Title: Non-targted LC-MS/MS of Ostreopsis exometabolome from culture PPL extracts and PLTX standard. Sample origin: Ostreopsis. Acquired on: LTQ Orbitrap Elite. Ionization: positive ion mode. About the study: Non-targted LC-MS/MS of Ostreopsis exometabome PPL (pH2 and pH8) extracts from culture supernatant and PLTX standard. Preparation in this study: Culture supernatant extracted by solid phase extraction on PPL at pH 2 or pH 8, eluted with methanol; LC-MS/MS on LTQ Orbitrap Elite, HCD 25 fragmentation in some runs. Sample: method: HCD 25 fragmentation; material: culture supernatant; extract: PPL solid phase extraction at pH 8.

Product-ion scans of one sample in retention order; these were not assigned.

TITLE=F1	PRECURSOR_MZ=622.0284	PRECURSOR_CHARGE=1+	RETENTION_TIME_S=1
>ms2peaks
pic 331.9533 / 2
pic 393.9719 / 5
pic 413.9738 / 4
pic 415.9673 / 4
pic 455.9836 / 7
pic 457.9786 / 3
pic 475.9923 / 5
pic 477.9880 / 20
pic 540.0052 / 100
pic 541.0109 / 11
pic 558.0173 / 12
pic 622.0228 / 5

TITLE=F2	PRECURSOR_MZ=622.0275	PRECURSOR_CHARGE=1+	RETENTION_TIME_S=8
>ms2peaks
pic 393.9722 / 6
pic 415.9690 / 4
pic 455.9831 / 8
pic 457.9809 / 3
pic 475.9919 / 7
pic 477.9890 / 19
pic 540.0050 / 100
pic 541.0092 / 14
pic 558.0157 / 13
pic 622.0267 / 5

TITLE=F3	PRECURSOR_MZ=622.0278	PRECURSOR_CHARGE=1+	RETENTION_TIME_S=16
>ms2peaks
pic 393.9702 / 7
pic 413.9743 / 4
pic 415.9711 / 4
pic 455.9864 / 10
pic 457.9787 / 3
pic 475.9912 / 7
pic 477.9890 / 18
pic 478.9774 / 3
pic 540.0048 / 100
pic 541.0078 / 10
pic 558.0161 / 13
pic 622.0235 / 5

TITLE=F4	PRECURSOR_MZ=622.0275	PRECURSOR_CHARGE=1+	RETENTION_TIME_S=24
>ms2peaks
pic 314.0049 / 2
pic 331.9514 / 2
pic 393.9688 / 7
pic 413.9777 / 3
pic 415.9735 / 3
pic 455.9875 / 8
pic 475.9902 / 7
pic 477.9887 / 19
pic 478.9837 / 3
pic 540.0049 / 100
pic 541.0074 / 13
pic 558.0161 / 14
pic 602.0286 / 2
pic 622.0280 / 4

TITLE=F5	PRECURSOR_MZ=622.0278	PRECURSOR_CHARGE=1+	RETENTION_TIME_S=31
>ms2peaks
pic 393.9703 / 6
pic 413.9788 / 3
pic 415.9741 / 4
pic 455.9857 / 9
pic 457.9826 / 3
pic 475.9944 / 7
pic 477.9889 / 22
pic 478.9833 / 3
pic 540.0048 / 100
pic 541.0057 / 11
pic 558.0160 / 16
pic 559.0219 / 2
pic 622.0274 / 5

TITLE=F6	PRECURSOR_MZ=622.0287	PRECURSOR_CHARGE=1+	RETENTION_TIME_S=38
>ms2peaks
pic 169.1700 / 3
pic 172.2121 / 3
pic 190.2394 / 3
pic 219.0632 / 3
pic 234.7984 / 3
pic 343.0412 / 3
pic 393.9733 / 8
pic 442.2536 / 3
pic 455.9843 / 9
pic 475.9931 / 7
pic 477.9884 / 20
pic 516.0049 / 6
pic 540.0042 / 100
pic 541.0048 / 8
pic 558.0175 / 14
pic 598.7156 / 6

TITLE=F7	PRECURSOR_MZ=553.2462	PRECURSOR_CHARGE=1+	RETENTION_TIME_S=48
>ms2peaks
pic 80.9476 / 13
pic 82.9447 / 5
pic 96.9216 / 3
pic 98.9188 / 1
pic 122.0707 / 1
pic 138.9067 / 2
pic 164.9202 / 2
pic 196.8646 / 4
pic 198.8625 / 2
pic 200.8592 / 2
pic 206.8950 / 2
pic 216.9225 / 1
pic 242.8574 / 1
pic 252.8867 / 4
pic 253.8874 / 1
pic 254.8236 / 5
pic 256.8206 / 2
pic 258.8156 / 3
pic 260.8313 / 1
pic 262.9160 / 2
pic 264.8528 / 1
pic 308.7627 / 2
pic 310.7581 / 2
pic 316.7944 / 1
pic 318.7906 / 3
pic 320.7875 / 1
pic 326.7730 / 1
pic 375.0695 / 1
pic 435.0726 / 1
pic 477.2257 / 1
pic 495.2389 / 2
pic 549.0022 / 1
pic 551.2136 / 3
pic 553.2469 / 100

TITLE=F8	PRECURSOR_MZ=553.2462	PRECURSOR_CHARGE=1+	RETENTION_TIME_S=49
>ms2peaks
pic 426.6762 / 2
pic 432.6949 / 6
pic 434.6929 / 22
pic 436.6968 / 16
pic 437.2368 / 3
pic 495.2406 / 100
pic 496.2440 / 18

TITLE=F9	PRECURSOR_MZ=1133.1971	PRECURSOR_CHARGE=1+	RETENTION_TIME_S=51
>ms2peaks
pic 366.3690 / 4
pic 391.3644 / 4
pic 432.7625 / 4
pic 450.1030 / 5
pic 490.9980 / 5
pic 617.3651 / 6
pic 625.6314 / 5
pic 666.4819 / 4
pic 748.3611 / 5
pic 778.4385 / 5
pic 780.4481 / 29
pic 782.4395 / 39
pic 784.4374 / 24
pic 956.3162 / 12
pic 958.3130 / 13
pic 1014.2695 / 52
pic 1016.2702 / 100
pic 1064.2397 / 12
pic 1072.2145 / 20
pic 1074.2113 / 41

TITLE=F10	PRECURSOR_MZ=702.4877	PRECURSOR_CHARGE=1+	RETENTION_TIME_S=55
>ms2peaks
pic 80.9476 / 65
pic 82.9447 / 28
pic 96.9218 / 7
pic 138.9072 / 9
pic 196.8652 / 22
pic 198.8624 / 22
pic 234.8269 / 10
pic 252.8372 / 7
pic 254.8230 / 32
pic 256.8206 / 56
pic 258.8185 / 22
pic 290.7870 / 30
pic 291.7894 / 13
pic 292.7849 / 100
pic 293.7859 / 13
pic 294.7819 / 74
pic 296.7805 / 13
pic 308.7621 / 17
pic 310.7600 / 10
pic 314.7809 / 9
pic 316.7776 / 7
pic 338.7945 / 7
pic 340.7932 / 7
pic 348.7487 / 14
pic 350.7439 / 67
pic 351.7426 / 15
pic 352.7405 / 67
pic 354.7354 / 18
pic 368.7552 / 9
pic 370.7491 / 9
pic 372.7471 / 8
pic 408.7013 / 20
pic 409.7039 / 10
pic 410.6984 / 37
pic 412.6945 / 15
pic 468.6570 / 7

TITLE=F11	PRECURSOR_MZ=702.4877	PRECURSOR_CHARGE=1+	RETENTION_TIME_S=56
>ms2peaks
pic 468.6586 / 5
pic 526.6168 / 6
pic 582.5750 / 7
pic 583.5815 / 6
pic 584.5752 / 63
pic 585.5745 / 16
pic 586.5717 / 100
pic 624.5333 / 6
pic 634.5831 / 7
pic 644.5323 / 15

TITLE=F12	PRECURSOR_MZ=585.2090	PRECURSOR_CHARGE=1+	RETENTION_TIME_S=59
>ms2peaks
pic 80.9475 / 45
pic 82.9447 / 14
pic 138.9069 / 6
pic 144.0532 / 100
pic 152.0144 / 7
pic 164.9201 / 22
pic 182.0251 / 7
pic 198.8626 / 8
pic 222.8790 / 22
pic 224.8777 / 7
pic 256.8204 / 11
pic 263.0711 / 9
pic 271.1168 / 13
pic 273.0792 / 8
pic 274.0871 / 7
pic 275.0963 / 7
pic 276.1041 / 11
pic 280.8375 / 14
pic 282.8344 / 20
pic 287.0937 / 24
pic 290.7875 / 12
pic 292.7850 / 36
pic 294.7815 / 14
pic 303.0889 / 27
pic 304.0962 / 44
pic 305.1034 / 51
pic 306.8510 / 21
pic 308.7623 / 6
pic 336.0703 / 9
pic 340.7931 / 15
pic 342.8172 / 7
pic 350.7473 / 9
pic 352.8467 / 11
pic 400.7746 / 6
pic 464.1373 / 7
pic 585.2020 / 63

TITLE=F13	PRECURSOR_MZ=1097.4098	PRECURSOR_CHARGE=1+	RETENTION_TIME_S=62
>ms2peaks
pic 641.2249 / 3
pic 745.2725 / 6
pic 817.2937 / 24
pic 818.2976 / 8
pic 903.3309 / 2
pic 921.3412 / 65
pic 922.3444 / 22
pic 993.3622 / 100
pic 994.3657 / 37
pic 1079.4003 / 5

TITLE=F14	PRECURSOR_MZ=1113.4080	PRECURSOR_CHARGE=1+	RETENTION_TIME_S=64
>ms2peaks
pic 551.1927 / 4
pic 585.2006 / 5
pic 727.2624 / 4
pic 743.2529 / 4
pic 761.2664 / 15
pic 762.2681 / 4
pic 861.3265 / 3
pic 903.3295 / 19
pic 904.3292 / 7
pic 919.3215 / 5
pic 937.3347 / 100
pic 938.3387 / 37
pic 1009.3336 / 5
pic 1037.3881 / 15
pic 1038.3892 / 8
pic 1095.3932 / 9
pic 1096.3962 / 3

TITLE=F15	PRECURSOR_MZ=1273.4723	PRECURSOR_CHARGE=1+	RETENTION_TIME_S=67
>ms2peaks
pic 817.2902 / 2
pic 921.3383 / 5
pic 922.3434 / 2
pic 993.3573 / 18
pic 994.3705 / 7
pic 1079.4030 / 2
pic 1097.4093 / 54
pic 1098.4109 / 23
pic 1169.4291 / 100
pic 1170.4327 / 51
pic 1255.4664 / 4
pic 1256.4720 / 3

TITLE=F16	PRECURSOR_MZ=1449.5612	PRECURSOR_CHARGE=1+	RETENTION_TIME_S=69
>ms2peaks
pic 432.9484 / 4
pic 698.6813 / 3
pic 862.3221 / 4
pic 1098.3704 / 4
pic 1169.4285 / 22
pic 1170.4286 / 8
pic 1273.4723 / 64
pic 1274.4891 / 34
pic 1345.4972 / 100
pic 1346.4995 / 56
pic 1351.2815 / 5

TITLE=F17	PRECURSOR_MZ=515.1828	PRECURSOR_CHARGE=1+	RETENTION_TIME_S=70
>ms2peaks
pic 179.0822 / 7
pic 185.0420 / 2
pic 197.0912 / 9
pic 248.0756 / 2
pic 265.1109 / 2
pic 283.1210 / 5
pic 301.1194 / 2
pic 303.8055 / 2
pic 315.0934 / 6
pic 344.1856 / 2
pic 346.1599 / 5
pic 367.1376 / 2
pic 369.1258 / 100
pic 370.1278 / 12
pic 370.2871 / 2
pic 371.1400 / 2
pic 380.2618 / 4
pic 383.1208 / 10
pic 403.1159 / 4
pic 404.1619 / 2
pic 416.1405 / 8
pic 447.0966 / 2
pic 495.1747 / 7
pic 495.2286 / 7
pic 496.1758 / 6
pic 496.2375 / 4
pic 497.1861 / 16

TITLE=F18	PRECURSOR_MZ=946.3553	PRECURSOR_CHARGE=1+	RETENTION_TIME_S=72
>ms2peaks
pic 366.1377 / 3
pic 448.1555 / 100
pic 542.2073 / 15
pic 608.2291 / 13
pic 610.2075 / 48
pic 702.2835 / 6
pic 770.2783 / 8
pic 786.2755 / 44

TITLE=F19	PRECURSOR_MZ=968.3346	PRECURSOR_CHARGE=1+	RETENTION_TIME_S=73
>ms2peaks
pic 53.9277 / 2
pic 103.8486 / 2
pic 117.0855 / 2
pic 178.1216 / 2
pic 179.0982 / 3
pic 187.8310 / 2
pic 235.0328 / 2
pic 260.7473 / 2
pic 309.8083 / 2
pic 361.1129 / 6
pic 364.1313 / 2
pic 427.1932 / 3
pic 520.1539 / 4
pic 629.4753 / 2
pic 632.1735 / 12
pic 755.9811 / 2
pic 792.2599 / 7
pic 793.2526 / 4
pic 808.2564 / 22
pic 809.2595 / 6
pic 932.1437 / 2
pic 937.7344 / 2
pic 968.3312 / 100

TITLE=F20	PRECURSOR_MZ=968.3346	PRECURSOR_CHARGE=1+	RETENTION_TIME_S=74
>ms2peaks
pic 632.1891 / 14
pic 633.1927 / 4
pic 792.2628 / 17
pic 793.2661 / 5
pic 808.2581 / 100
pic 809.2612 / 31

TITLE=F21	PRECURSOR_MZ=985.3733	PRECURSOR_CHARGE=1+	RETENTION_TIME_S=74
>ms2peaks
pic 336.1282 / 81
pic 364.1589 / 5
pic 366.1385 / 22
pic 386.3713 / 3
pic 487.1779 / 48
pic 496.2023 / 19
pic 498.1807 / 34
pic 512.1957 / 20
pic 526.2075 / 3
pic 542.2078 / 44
pic 630.2527 / 3
pic 647.2509 / 10
pic 648.1537 / 14
pic 649.2311 / 19
pic 658.2548 / 7
pic 674.2501 / 100
pic 702.2821 / 25
pic 808.2351 / 19
pic 809.2785 / 7
pic 815.5538 / 3
pic 824.2256 / 71
pic 825.2806 / 21
pic 826.2267 / 9
pic 834.3239 / 30
pic 878.6448 / 3
pic 934.9882 / 3

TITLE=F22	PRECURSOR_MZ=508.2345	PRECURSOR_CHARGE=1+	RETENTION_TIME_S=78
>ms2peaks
pic 122.0716 / 3
pic 124.0871 / 2
pic 146.0267 / 7
pic 152.0713 / 2
pic 176.1286 / 2
pic 244.1539 / 100
pic 245.1584 / 4
pic 261.1824 / 2
pic 273.1822 / 6
pic 282.1145 / 2
pic 303.1918 / 5
pic 307.2023 / 3
pic 309.1825 / 3
pic 327.1906 / 10
pic 333.1838 / 3
pic 351.1909 / 37
pic 369.2012 / 13
pic 427.2057 / 2
pic 446.2287 / 5
pic 454.1985 / 2
pic 472.2103 / 3
pic 489.1945 / 2
pic 490.2245 / 8
pic 506.2514 / 4
pic 508.2339 / 40

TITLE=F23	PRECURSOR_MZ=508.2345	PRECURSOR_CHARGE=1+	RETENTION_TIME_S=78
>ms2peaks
pic 166.0867 / 4
pic 176.1293 / 8
pic 216.0791 / 5
pic 226.0852 / 4
pic 227.2386 / 3
pic 244.1539 / 82
pic 245.1581 / 8
pic 255.1706 / 5
pic 272.3206 / 3
pic 273.1811 / 18
pic 296.1193 / 3
pic 303.1907 / 23
pic 309.1801 / 12
pic 317.1786 / 4
pic 327.1922 / 18
pic 333.1787 / 23
pic 345.1167 / 4
pic 347.1303 / 8
pic 351.1911 / 90
pic 358.4335 / 4
pic 359.0726 / 4
pic 369.2021 / 39
pic 403.1875 / 7
pic 420.2654 / 4
pic 427.2086 / 14
pic 446.2316 / 100
pic 451.2141 / 78
pic 454.1992 / 7
pic 462.1512 / 4
pic 472.2071 / 9
pic 475.2597 / 10
pic 488.2445 / 5
pic 489.1906 / 19
pic 490.2245 / 76

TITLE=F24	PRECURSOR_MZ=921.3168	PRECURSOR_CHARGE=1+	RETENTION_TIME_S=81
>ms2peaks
pic 257.0750 / 3
pic 369.0453 / 4
pic 373.7480 / 4
pic 425.2313 / 3
pic 443.3132 / 3
pic 490.3801 / 3
pic 564.7297 / 4
pic 664.3766 / 4
pic 683.2409 / 6
pic 684.2355 / 4
pic 685.2169 / 9
pic 724.0881 / 3
pic 743.2470 / 4
pic 759.2468 / 18
pic 766.2656 / 3
pic 845.2872 / 100
pic 846.2911 / 38

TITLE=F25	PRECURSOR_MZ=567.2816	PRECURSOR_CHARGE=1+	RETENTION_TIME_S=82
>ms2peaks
pic 110.0711 / 16
pic 111.0749 / 3
pic 122.0707 / 2
pic 123.0791 / 16
pic 124.0871 / 33
pic 125.0905 / 8
pic 149.0821 / 2
pic 230.1029 / 4
pic 244.1543 / 18
pic 254.1208 / 3
pic 263.0957 / 8
pic 264.1030 / 9
pic 265.0936 / 4
pic 265.1092 / 4
pic 266.0948 / 5
pic 267.1080 / 2
pic 282.1139 / 2
pic 283.1234 / 6
pic 284.1233 / 2
pic 285.1190 / 4
pic 388.1953 / 8
pic 405.1731 / 2
pic 405.2222 / 3
pic 406.2066 / 48
pic 407.2119 / 4
pic 444.1599 / 2
pic 477.2227 / 4
pic 495.2348 / 6
pic 513.2443 / 3
pic 531.2548 / 6
pic 547.2159 / 2
pic 548.2131 / 4
pic 549.2648 / 21
pic 550.2672 / 2
pic 565.2288 / 7
pic 567.2764 / 100

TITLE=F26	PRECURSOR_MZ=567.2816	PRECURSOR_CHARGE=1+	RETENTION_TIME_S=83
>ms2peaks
pic 244.1537 / 7
pic 263.0956 / 11
pic 264.0982 / 6
pic 265.0897 / 9
pic 266.0955 / 4
pic 267.1072 / 2
pic 388.1951 / 8
pic 406.2068 / 39
pic 407.2072 / 4
pic 459.2105 / 4
pic 477.2219 / 4
pic 491.1735 / 2
pic 495.2321 / 11
pic 513.2457 / 6
pic 531.2563 / 17
pic 547.2062 / 35
pic 548.2064 / 23
pic 549.2655 / 100
pic 550.2689 / 11

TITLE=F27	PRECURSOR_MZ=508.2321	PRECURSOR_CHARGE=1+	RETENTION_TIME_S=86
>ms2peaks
pic 160.9445 / 4
pic 175.8258 / 4
pic 176.1283 / 7
pic 178.1068 / 4
pic 184.0751 / 4
pic 189.1557 / 3
pic 228.8048 / 4
pic 244.1539 / 77
pic 255.1705 / 7
pic 273.1806 / 12
pic 279.2053 / 4
pic 285.1819 / 4
pic 287.0767 / 6
pic 302.7708 / 4
pic 303.1914 / 25
pic 309.1800 / 17
pic 327.1894 / 22
pic 333.1774 / 22
pic 351.1907 / 90
pic 351.9431 / 4
pic 369.2015 / 36
pic 377.1457 / 4
pic 403.1866 / 9
pic 427.2032 / 13
pic 446.2319 / 100
pic 451.2140 / 64
pic 464.0493 / 4
pic 464.9565 / 4
pic 471.1765 / 6
pic 472.2082 / 13
pic 477.4377 / 4
pic 488.2531 / 7
pic 489.1917 / 17
pic 490.1275 / 4
pic 490.2225 / 80
pic 491.2047 / 8

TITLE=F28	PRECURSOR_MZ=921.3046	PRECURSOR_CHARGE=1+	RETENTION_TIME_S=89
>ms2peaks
pic 683.2357 / 7
pic 717.2376 / 2
pic 759.2555 / 12
pic 760.2530 / 3
pic 845.2878 / 100
pic 846.2922 / 35

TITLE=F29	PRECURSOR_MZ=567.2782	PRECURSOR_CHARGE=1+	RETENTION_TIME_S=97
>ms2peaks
pic 124.0872 / 3
pic 230.1028 / 4
pic 244.1540 / 46
pic 245.1572 / 8
pic 278.0824 / 3
pic 388.1969 / 7
pic 405.2178 / 5
pic 406.2060 / 38
pic 407.2077 / 9
pic 495.2324 / 4
pic 531.2523 / 10
pic 549.2651 / 31
pic 550.2670 / 5
pic 565.2588 / 6
pic 567.2772 / 100

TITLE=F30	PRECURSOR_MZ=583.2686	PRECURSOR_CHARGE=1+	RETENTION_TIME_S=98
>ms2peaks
pic 173.9845 / 6
pic 178.9026 / 6
pic 193.9606 / 5
pic 232.1050 / 6
pic 244.1551 / 12
pic 244.8346 / 5
pic 286.2589 / 6
pic 295.2612 / 6
pic 361.4031 / 6
pic 392.1328 / 5
pic 393.1393 / 7
pic 422.2015 / 74
pic 423.2056 / 16
pic 511.2300 / 11
pic 547.2458 / 28
pic 564.2593 / 5
pic 565.2595 / 100
pic 566.2599 / 18

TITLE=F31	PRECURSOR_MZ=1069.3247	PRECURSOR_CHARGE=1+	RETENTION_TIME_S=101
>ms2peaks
pic 81.8794 / 5
pic 108.8455 / 5
pic 111.0445 / 7
pic 126.0542 / 12
pic 128.8883 / 4
pic 138.0544 / 16
pic 168.0648 / 10
pic 171.0652 / 32
pic 186.9577 / 4
pic 203.0904 / 5
pic 204.0863 / 100
pic 205.0891 / 9
pic 214.0659 / 5
pic 246.1582 / 4
pic 249.0866 / 5
pic 257.9937 / 4
pic 262.2482 / 4
pic 267.1045 / 4
pic 296.7312 / 7
pic 444.7957 / 5
pic 445.0569 / 5
pic 466.8629 / 5
pic 616.1953 / 4
pic 717.0120 / 5
pic 757.5161 / 5
pic 798.2446 / 6
pic 888.3718 / 5
pic 907.0905 / 6
pic 970.4913 / 5
pic 1019.7070 / 6
pic 1026.6189 / 4
pic 1031.0785 / 5

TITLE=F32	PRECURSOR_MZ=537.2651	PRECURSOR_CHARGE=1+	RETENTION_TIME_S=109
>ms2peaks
pic 52.0079 / 4
pic 54.9190 / 4
pic 109.8554 / 3
pic 122.0722 / 6
pic 208.9034 / 4
pic 244.1540 / 100
pic 245.1585 / 11
pic 251.2215 / 4
pic 273.1819 / 4
pic 299.0617 / 7
pic 423.9022 / 4
pic 488.2820 / 4
pic 501.2385 / 4
pic 519.2539 / 33
pic 528.9437 / 4
pic 537.2675 / 90

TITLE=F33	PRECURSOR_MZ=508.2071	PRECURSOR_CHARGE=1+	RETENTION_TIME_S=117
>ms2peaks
pic 110.0716 / 5
pic 119.1612 / 4
pic 122.0712 / 10
pic 124.0864 / 8
pic 244.1539 / 100
pic 245.1573 / 9
pic 270.2272 / 4
pic 375.8117 / 4
pic 427.2064 / 7
pic 506.2614 / 6
pic 508.2014 / 16

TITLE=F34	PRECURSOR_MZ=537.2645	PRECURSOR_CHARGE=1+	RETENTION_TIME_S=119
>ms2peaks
pic 75.0026 / 2
pic 92.9193 / 3
pic 201.1277 / 3
pic 244.1539 / 100
pic 245.1570 / 10
pic 263.0859 / 3
pic 291.2222 / 3
pic 299.0604 / 6
pic 483.1628 / 3
pic 519.2523 / 21
pic 520.2532 / 6
pic 537.2673 / 82

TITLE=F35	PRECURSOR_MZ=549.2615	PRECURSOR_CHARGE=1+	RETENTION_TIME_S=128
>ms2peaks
pic 244.1545 / 10
pic 387.2134 / 3
pic 388.1956 / 12
pic 389.2020 / 3
pic 406.2079 / 4
pic 513.2426 / 6
pic 531.2540 / 10
pic 532.2560 / 4
pic 549.2658 / 100

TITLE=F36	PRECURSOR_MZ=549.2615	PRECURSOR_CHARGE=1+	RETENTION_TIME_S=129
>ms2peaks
pic 244.1549 / 12
pic 245.1566 / 4
pic 259.0596 / 4
pic 313.2815 / 3
pic 370.1876 / 5
pic 388.1959 / 28
pic 389.0183 / 4
pic 425.3004 / 6
pic 467.0730 / 4
pic 495.2318 / 7
pic 504.2005 / 6
pic 513.2446 / 45
pic 514.2477 / 10
pic 530.1899 / 8
pic 531.1998 / 10
pic 531.2567 / 100
pic 532.2587 / 18

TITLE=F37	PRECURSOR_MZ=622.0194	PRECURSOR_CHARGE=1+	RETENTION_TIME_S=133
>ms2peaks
pic 205.1987 / 4
pic 206.0178 / 4
pic 233.0742 / 4
pic 291.0136 / 4
pic 429.1719 / 8
pic 455.9849 / 12
pic 477.9875 / 21
pic 540.0051 / 100
pic 541.0109 / 9
pic 558.0124 / 12
pic 586.2510 / 4
pic 603.2101 / 4
pic 603.2517 / 11

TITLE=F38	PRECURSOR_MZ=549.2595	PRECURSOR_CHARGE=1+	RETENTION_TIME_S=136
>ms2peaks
pic 244.1541 / 11
pic 370.1838 / 8
pic 388.1961 / 35
pic 406.2081 / 5
pic 446.1967 / 6
pic 447.2291 / 5
pic 495.2307 / 6
pic 513.2458 / 42
pic 514.2432 / 6
pic 529.2347 / 5
pic 530.2524 / 12
pic 531.2560 / 100
pic 532.2610 / 14

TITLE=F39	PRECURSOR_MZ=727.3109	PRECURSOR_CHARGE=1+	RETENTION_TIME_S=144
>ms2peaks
pic 244.1539 / 100
pic 245.1561 / 8
pic 255.1337 / 4
pic 273.1824 / 7
pic 303.1930 / 7
pic 387.2110 / 22
pic 519.2592 / 5
pic 547.2484 / 22
pic 727.3137 / 7

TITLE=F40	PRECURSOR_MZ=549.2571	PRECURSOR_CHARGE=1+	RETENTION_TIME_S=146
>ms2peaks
pic 244.1543 / 19
pic 257.2750 / 3
pic 283.8511 / 3
pic 297.3080 / 5
pic 304.3310 / 3
pic 306.1182 / 4
pic 311.1080 / 3
pic 349.6661 / 3
pic 359.1924 / 7
pic 370.1872 / 8
pic 388.1966 / 24
pic 390.1365 / 6
pic 406.2077 / 10
pic 485.2533 / 7
pic 495.2322 / 8
pic 513.2456 / 33
pic 529.2383 / 19
pic 530.2590 / 16
pic 531.2589 / 100
pic 532.2546 / 12
